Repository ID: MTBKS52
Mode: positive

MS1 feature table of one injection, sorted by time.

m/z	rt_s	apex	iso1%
141.961	823	2.7e1	-
113.967	823	2.6e1	-
435.262	823	1.5e1	-
277.223	823	4.5e1	-
182.969	823	3.8e1	-
333.149	823	2.4e1	-
333.141	824	3.1e1	-
313.912	824	1.5e1	-
223.991	824	2.1e1	-
895.430	824	1.8e1	-
140.998	825	4.7e1	-
545.392	825	3.2e1	-
417.247	826	5.9e1	-
138.983	826	1.6e1	-
142.994	827	2.1e1	-
154.974	827	1.8e1	-
337.278	827	4.2e1	-
243.895	827	3.0e1	-
101.072	827	2.2e1	-
563.402	828	2.0e1	-
143.965	828	6.1e1	-
280.271	829	1.9e1	-
512.425	829	1.7e1	-
154.971	830	2.1e1	-
113.018	831	3.5e1	-
429.331	831	1.9e1	-
182.968	833	3.6e1	-
144.987	833	1.7e1	-
138.982	833	1.6e1	-
408.372	833	1.4e1	-
223.993	834	2.7e1	-
385.304	834	1.5e1	-
141.964	835	3.3e1	-
245.884	835	2.1e1	-
186.981	835	4.2e1	-
142.998	835	2.0e1	-
165.989	835	1.8e1	-
113.968	836	1.9e1	-
284.922	836	1.5e1	-
243.890	837	3.4e1	-
286.910	838	1.6e1	-
141.987	838	4.4e1	-
157.000	838	1.6e1	-
141.001	839	4.1e1	-
184.990	839	6.4e1	-
633.426	839	4.1e1	30
618.441	839	1.8e1	-
165.995	839	1.7e1	-
617.429	840	3.5e1	-
616.426	840	3.2e1	-
839.530	841	2.0e1	-
615.417	841	2.9e1	-
113.971	842	2.6e1	-
115.968	843	3.0e1	-
101.511	843	1.6e1	-
140.998	844	3.9e1	-
355.293	844	3.0e1	-
145.959	844	2.6e1	-
371.108	844	2.0e1	-
243.893	844	4.1e1	-
141.991	844	3.8e1	-
445.122	844	2.4e1	-
284.916	844	1.9e1	-
245.236	844	1.9e1	-
790.603	844	1.6e1	-
494.185	845	2.6e1	34
165.990	845	2.4e1	-
263.242	845	5.8e1	-
445.131	845	3.0e1	-
284.919	847	2.3e1	-
452.410	847	2.1e1	-
109.104	848	2.2e1	-
141.963	848	2.0e1	-
746.571	848	1.7e1	-
617.423	848	2.6e1	-
245.888	848	2.0e1	-
949.524	848	1.7e1	-
610.376	849	5.2e1	-
332.152	849	4.5e1	-
235.178	849	2.5e1	-
717.311	849	2.2e1	-
195.143	849	2.0e1	-
702.545	849	1.8e1	-
223.175	849	1.8e1	-
339.153	849	3.4e1	-
309.111	849	3.0e1	-
165.994	849	2.1e1	-
123.119	849	2.0e1	-
437.083	849	1.4e1	-
1048.633	851	3.3e1	-
526.433	851	1.7e1	-
839.501	851	1.6e1	-
764.393	851	4.3e1	-
243.889	852	4.2e1	-
383.204	852	4.1e1	-
1043.615	852	2.0e1	-
534.427	852	3.0e1	-
618.436	852	2.5e1	-
831.306	852	2.5e1	-
158.966	852	1.5e1	-
